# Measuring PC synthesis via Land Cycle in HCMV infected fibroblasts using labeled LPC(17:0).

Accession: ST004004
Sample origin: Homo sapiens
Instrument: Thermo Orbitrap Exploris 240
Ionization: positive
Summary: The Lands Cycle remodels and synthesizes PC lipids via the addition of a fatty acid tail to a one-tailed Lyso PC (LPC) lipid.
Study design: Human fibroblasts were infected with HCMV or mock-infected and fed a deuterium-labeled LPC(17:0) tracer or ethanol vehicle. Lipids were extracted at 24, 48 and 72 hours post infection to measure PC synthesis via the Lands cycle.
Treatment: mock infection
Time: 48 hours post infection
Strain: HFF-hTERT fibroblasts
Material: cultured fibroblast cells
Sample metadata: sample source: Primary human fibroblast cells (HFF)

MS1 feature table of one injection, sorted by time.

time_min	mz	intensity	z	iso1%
26.61	258.270	5.5e4	-	-
26.61	602.447	5.4e4	1	41
26.61	760.462	5.3e4	1	58
26.63	478.316	3.3e5	1	32
26.63	483.272	1.9e5	-	-
26.63	251.164	1.0e5	-	-
26.63	309.206	6.6e4	-	-
26.64	471.214	1.3e5	1	34
26.64	371.163	8.8e4	-	-
26.64	804.488	5.7e4	-	-
26.64	678.478	5.6e4	-	-
26.65	466.259	2.5e5	-	-
26.65	526.316	1.7e5	1	38
26.65	528.410	1.7e5	1	31
26.65	484.384	1.1e5	1	44
26.65	562.410	5.9e4	1	43
26.65	639.397	5.5e4	2	83
26.67	572.437	1.8e5	1	30
26.67	718.530	6.8e4	-	-
26.67	258.270	6.5e4	-	-
26.67	908.550	6.3e4	-	-
26.67	617.886	5.5e4	-	-
26.68	586.452	1.8e5	1	45
26.68	674.504	1.3e5	1	54
26.68	644.494	6.8e4	-	-
26.70	630.478	1.7e5	1	29
26.70	403.233	1.3e5	-	-
26.70	642.342	1.2e5	1	50
26.70	440.358	9.0e4	1	30
26.70	574.316	9.0e4	1	49
26.70	573.358	7.0e4	-	-
26.70	634.452	6.6e4	-	-
26.70	595.371	5.8e4	2	82
26.70	688.520	5.5e4	-	-
26.70	610.410	5.5e4	-	-
26.71	542.426	2.1e5	1	35
26.71	702.399	1.4e5	1	50
26.71	399.251	1.2e5	1	27
26.71	414.264	1.0e5	-	-
26.71	330.337	6.3e4	-	-
26.71	952.577	5.9e4	-	-
26.72	425.214	1.3e5	-	-
26.72	454.374	1.2e5	1	26
26.72	502.353	9.9e4	-	-
26.72	396.332	8.6e4	-	-
26.72	258.270	8.5e4	-	-
26.72	762.456	8.0e4	1	65
26.72	590.426	5.1e4	-	-
26.74	498.400	1.4e5	1	42
26.74	658.510	9.5e4	1	51
26.74	335.279	6.9e4	-	-
26.74	707.355	6.7e4	-	-
26.75	492.324	9.4e4	1	41
26.75	834.237	8.4e4	-	-
26.75	600.468	8.2e4	1	36
26.75	468.389	8.1e4	-	-
26.75	702.535	6.5e4	1	71
26.75	349.295	5.2e4	-	-
26.76	570.457	1.6e5	1	30
26.76	358.368	1.6e5	1	23
26.76	614.483	1.3e5	-	-
26.76	512.416	1.1e5	-	-
26.76	556.442	9.7e4	1	26
26.76	504.353	9.4e4	-	-
26.76	501.398	9.2e4	-	-
26.76	410.348	8.8e4	-	-
26.76	820.498	7.3e4	1	43
26.76	527.434	5.7e4	-	-
26.76	363.172	5.4e4	-	-
26.78	497.279	1.1e5	1	36
26.78	864.524	7.8e4	1	66
26.78	490.316	5.5e4	-	-
26.78	909.554	5.0e4	-	-
26.78	419.235	4.9e4	-	-
26.79	475.297	2.2e5	1	33
26.79	519.261	8.4e4	1	36
26.79	371.101	7.6e4	-	-
26.79	355.070	5.6e4	-	-
26.79	671.531	5.1e4	-	-
26.79	576.417	5.0e4	-	-
26.80	424.363	6.2e4	-	-
26.80	495.272	6.0e4	-	-
26.82	500.394	2.9e5	-	-
26.82	526.431	1.4e5	-	-
26.83	430.389	7.2e4	-	-
26.83	716.551	5.2e4	1	40
26.86	672.525	7.3e4	-	-
26.87	251.047	1.1e5	-	-
26.87	628.499	9.2e4	-	-
26.87	228.232	6.2e4	-	-
26.89	482.405	1.3e5	1	26
26.89	584.473	1.2e5	-	-
26.89	420.332	5.8e4	-	-
26.90	438.379	1.1e5	1	32
26.91	540.447	1.3e5	1	32
26.93	622.515	9.0e4	1	51
26.93	396.347	5.7e4	-	-
26.94	496.421	9.3e4	1	38
26.96	511.520	1.5e5	-	-
26.96	279.249	1.1e5	-	-
26.96	452.394	8.0e4	-	-
26.96	422.217	7.3e4	-	-
26.96	354.269	5.3e4	-	-
26.97	380.352	1.2e5	-	-
26.97	490.228	6.3e4	-	-
26.98	437.273	1.0e5	-	-
27.00	278.245	4.9e5	-	-
27.00	353.266	2.3e5	-	-
27.00	400.181	1.1e5	-	-
27.00	270.279	6.2e4	-	-
27.00	469.219	6.1e4	-	-
27.00	628.194	5.9e4	1	52
27.00	512.523	5.8e4	-	-
27.01	420.345	1.4e5	1	20
27.01	282.279	1.3e5	-	-
27.01	377.215	1.1e5	-	-
27.01	331.284	5.6e4	-	-
27.01	429.089	5.2e4	-	-
27.01	283.263	5.1e4	-	-
27.02	399.366	1.3e5	-	-
27.02	257.261	8.2e4	-	-
27.02	372.347	7.7e4	-	-
27.04	313.274	1.5e5	-	-
27.07	398.363	4.6e5	-	-
27.07	539.551	1.1e5	-	-
27.11	404.207	1.2e5	-	-
27.13	483.347	1.6e5	1	30
27.15	702.213	1.1e5	1	63
27.16	307.280	1.1e5	-	-
27.18	310.310	7.4e4	-	-
27.18	427.284	4.9e4	-	-
27.19	567.582	1.0e5	-	-
27.20	279.093	6.3e4	-	-
27.22	395.226	1.0e5	-	-
27.22	437.324	6.6e4	-	-
27.22	258.270	5.5e4	-	-
27.22	295.190	5.3e4	-	-
27.23	306.277	5.4e5	-	-
27.23	341.305	2.6e5	1	26
27.23	359.316	1.6e5	1	19
27.24	381.298	3.9e5	1	29
27.24	442.228	1.0e5	-	-
27.24	760.584	6.3e4	-	-
27.24	407.294	5.3e4	-	-
27.24	397.292	5.0e4	1	28
27.26	381.167	2.0e5	-	-
27.27	363.253	7.2e4	1	26
27.27	670.598	5.4e4	-	-
27.27	700.252	4.9e4	-	-
27.28	282.222	5.0e4	-	-
27.31	402.208	6.5e4	-	-
27.33	209.117	2.6e5	-	-
27.33	464.264	8.0e4	1	20
27.33	363.157	7.6e4	-	-
27.34	776.231	1.1e5	1	57
27.38	558.473	1.6e5	1	32
27.41	489.225	2.1e5	-	-
27.41	429.146	5.1e4	-	-
27.42	441.225	3.4e5	-	-
27.42	490.389	2.1e5	-	-
27.42	474.379	5.6e4	-	-
27.44	372.319	6.3e4	-	-
27.44	613.181	5.4e4	-	-
27.45	279.159	5.3e5	1	21
27.45	480.396	5.6e4	-	-
27.45	393.297	4.9e4	1	31
27.46	399.178	4.8e5	-	-
27.46	376.212	4.3e5	-	-
27.46	494.411	2.7e5	-	-
27.46	464.373	2.2e5	-	-
27.46	520.363	8.2e4	-	-
27.46	491.392	6.8e4	-	-
27.46	313.329	5.2e4	-	-
27.46	531.445	5.2e4	-	-
27.48	465.355	6.7e4	-	-
27.49	394.222	4.2e5	-	-
27.49	803.542	3.3e5	1	51
27.49	429.240	2.1e5	1	31
27.49	261.148	1.0e5	-	-
27.49	427.173	7.0e4	-	-
27.49	409.162	5.2e4	-	-
27.50	450.358	6.2e5	1	36
27.50	371.316	2.7e5	-	-
27.50	312.326	2.5e5	-	-
27.50	435.322	1.7e5	1	29
27.50	472.436	9.9e4	1	33
27.50	798.587	9.5e4	1	57
27.50	465.377	8.3e4	-	-
27.50	425.362	5.7e4	-	-
27.53	397.331	1.1e5	-	-
27.53	382.171	5.4e4	-	-
27.54	436.269	3.1e5	-	-
27.54	530.441	1.3e5	-	-
27.54	934.639	1.1e5	1	52
27.54	535.397	6.7e4	-	-
27.54	563.428	5.9e4	1	45
27.56	321.315	9.7e4	1	22
27.56	850.250	8.1e4	1	66
27.56	425.174	5.7e4	-	-
27.57	360.324	2.8e5	1	23
